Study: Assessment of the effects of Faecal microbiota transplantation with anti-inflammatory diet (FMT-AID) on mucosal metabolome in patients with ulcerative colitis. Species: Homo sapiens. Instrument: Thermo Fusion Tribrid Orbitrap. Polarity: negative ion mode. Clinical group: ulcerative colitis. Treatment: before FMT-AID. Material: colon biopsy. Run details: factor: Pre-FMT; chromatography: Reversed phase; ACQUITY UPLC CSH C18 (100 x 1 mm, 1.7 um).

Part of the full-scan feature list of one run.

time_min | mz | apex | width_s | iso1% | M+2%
1.98 | 248.9938 | 3.6e4 | 11 | - | -
1.98 | 296.9567 | 3.3e4 | 9 | - | -
1.98 | 240.0227 | 3.0e4 | 11 | - | -
1.98 | 228.9609 | 2.4e4 | 14 | - | -
1.98 | 205.0652 | 1.9e4 | 14 | - | -
2.01 | 111.0087 | 2.4e5 | 36 | - | -
2.01 | 166.0178 | 8.9e4 | 58 | - | -
2.01 | 196.0615 | 8.2e4 | 13 | - | -
2.01 | 300.0261 | 8.0e4 | 13 | - | -
2.01 | 217.0162 | 7.8e4 | 13 | - | -
2.01 | 370.9951 | 7.5e4 | 14 | - | -
2.01 | 331.0916 | 7.4e4 | 11 | - | -
2.01 | 204.0336 | 6.6e4 | 13 | - | -
2.01 | 506.0637 | 6.5e4 | 9 | - | -
2.01 | 325.9972 | 4.7e4 | 14 | - | -
2.01 | 404.1319 | 4.1e4 | 9 | - | -
2.01 | 289.0566 | 3.5e4 | 14 | - | -
2.01 | 212.0566 | 2.8e4 | 9 | - | -
2.01 | 199.9415 | 2.5e4 | 25 | - | -
2.01 | 392.9774 | 2.1e4 | 13 | - | -
2.01 | 267.0254 | 1.9e4 | 14 | - | -
2.01 | 112.9876 | 1.8e4 | 42 | - | -
2.01 | 329.9929 | 1.7e4 | 9 | - | -
2.04 | 322.9889 | 2.6e5 | 9 | 11 | 93
2.04 | 118.9268 | 1.3e5 | 151 | - | -
2.04 | 443.1080 | 1.0e5 | 11 | - | -
2.04 | 173.0091 | 4.8e4 | 25 | - | -
2.04 | 243.0537 | 4.7e4 | 16 | - | -
2.04 | 399.0795 | 4.3e4 | 18 | - | -
2.04 | 394.0873 | 3.5e4 | 7 | - | -
2.04 | 280.0365 | 3.2e4 | 14 | - | -
2.04 | 287.0525 | 3.1e4 | 52 | - | -
2.04 | 265.0447 | 3.0e4 | 13 | - | -
2.04 | 386.9952 | 2.5e4 | 16 | - | -
2.04 | 300.0162 | 2.5e4 | 11 | - | -
2.04 | 264.0285 | 2.4e4 | 11 | - | -
2.04 | 399.0967 | 2.4e4 | 7 | - | -
2.04 | 150.0562 | 2.4e4 | 7 | - | -
2.04 | 133.9916 | 2.3e4 | 27 | - | -
2.04 | 268.0444 | 2.1e4 | 7 | - | -
2.04 | 451.1109 | 2.1e4 | 9 | - | -
2.04 | 163.0399 | 1.9e4 | 9 | - | -
2.04 | 133.9234 | 1.7e4 | 13 | - | -
2.07 | 523.0540 | 1.1e5 | 13 | 20 | -
2.07 | 245.1143 | 7.6e4 | 23 | - | -
2.07 | 377.1207 | 6.1e4 | 11 | - | -
2.07 | 456.0844 | 6.0e4 | 13 | - | -
2.07 | 310.0251 | 4.9e4 | 14 | - | -
2.07 | 130.9440 | 4.1e4 | 27 | - | -
2.07 | 359.0043 | 3.6e4 | 14 | - | -
2.07 | 191.0248 | 3.3e4 | 30 | - | -
2.07 | 333.0581 | 3.2e4 | 14 | - | -
2.07 | 185.0069 | 2.8e4 | 11 | - | -
2.07 | 384.0819 | 2.7e4 | 13 | - | -
2.07 | 216.9446 | 2.6e4 | 9 | - | -
2.07 | 405.1052 | 2.4e4 | 7 | - | -
2.07 | 512.0201 | 2.4e4 | 9 | - | -
2.07 | 462.0409 | 2.1e4 | 9 | - | -
2.07 | 377.0841 | 2.0e4 | 9 | - | -
2.07 | 358.0477 | 1.8e4 | 7 | - | -
2.10 | 319.0787 | 2.1e5 | 14 | 11 | -
2.10 | 243.0683 | 1.2e5 | 7 | - | -
2.10 | 243.0551 | 1.1e5 | 13 | - | -
2.10 | 307.0561 | 9.8e4 | 20 | - | -
2.10 | 325.0447 | 9.6e4 | 13 | - | -
2.10 | 244.0599 | 8.7e4 | 14 | - | -
2.10 | 289.0585 | 8.3e4 | 13 | - | -
2.10 | 289.0757 | 8.3e4 | 9 | - | -
2.10 | 331.0790 | 8.1e4 | 14 | - | -
2.10 | 290.0662 | 7.3e4 | 13 | - | -
2.10 | 316.0418 | 6.1e4 | 16 | - | -
2.10 | 361.9991 | 6.0e4 | 14 | 39 | -
2.10 | 243.0719 | 5.3e4 | 13 | - | -
2.10 | 446.1190 | 5.1e4 | 11 | - | -
2.10 | 301.0217 | 5.1e4 | 14 | - | -
2.10 | 567.0994 | 4.9e4 | 14 | - | -
2.10 | 140.0352 | 4.3e4 | 20 | - | -
2.10 | 495.1186 | 4.2e4 | 13 | - | -
2.10 | 289.0804 | 4.0e4 | 13 | - | -
2.10 | 191.0241 | 3.5e4 | 20 | - | -
2.10 | 191.0145 | 3.4e4 | 27 | - | -
2.10 | 259.0576 | 3.4e4 | 14 | - | -
2.10 | 413.0872 | 3.3e4 | 9 | - | -
2.10 | 261.9422 | 3.3e4 | 22 | - | -
2.10 | 375.0151 | 2.9e4 | 14 | - | -
2.10 | 317.0628 | 2.7e4 | 13 | - | -
2.10 | 409.0274 | 2.6e4 | 11 | - | -
2.10 | 333.0320 | 2.6e4 | 14 | - | -
2.10 | 76.5143 | 2.4e4 | 16 | - | -
2.10 | 410.0883 | 2.3e4 | 13 | - | -
2.10 | 347.0270 | 2.2e4 | 11 | - | -
2.10 | 349.0897 | 2.2e4 | 14 | - | -
2.10 | 514.1068 | 2.1e4 | 7 | - | -
2.10 | 268.0632 | 2.0e4 | 11 | - | -
2.10 | 509.9836 | 1.9e4 | 14 | - | -
2.10 | 112.0233 | 1.7e4 | 30 | - | -
2.10 | 72.2674 | 1.7e4 | 9 | - | -
2.10 | 76.5150 | 1.7e4 | 11 | - | -
2.13 | 387.9854 | 2.6e5 | 14 | 10 | -
2.13 | 333.0945 | 2.0e5 | 14 | 13 | -
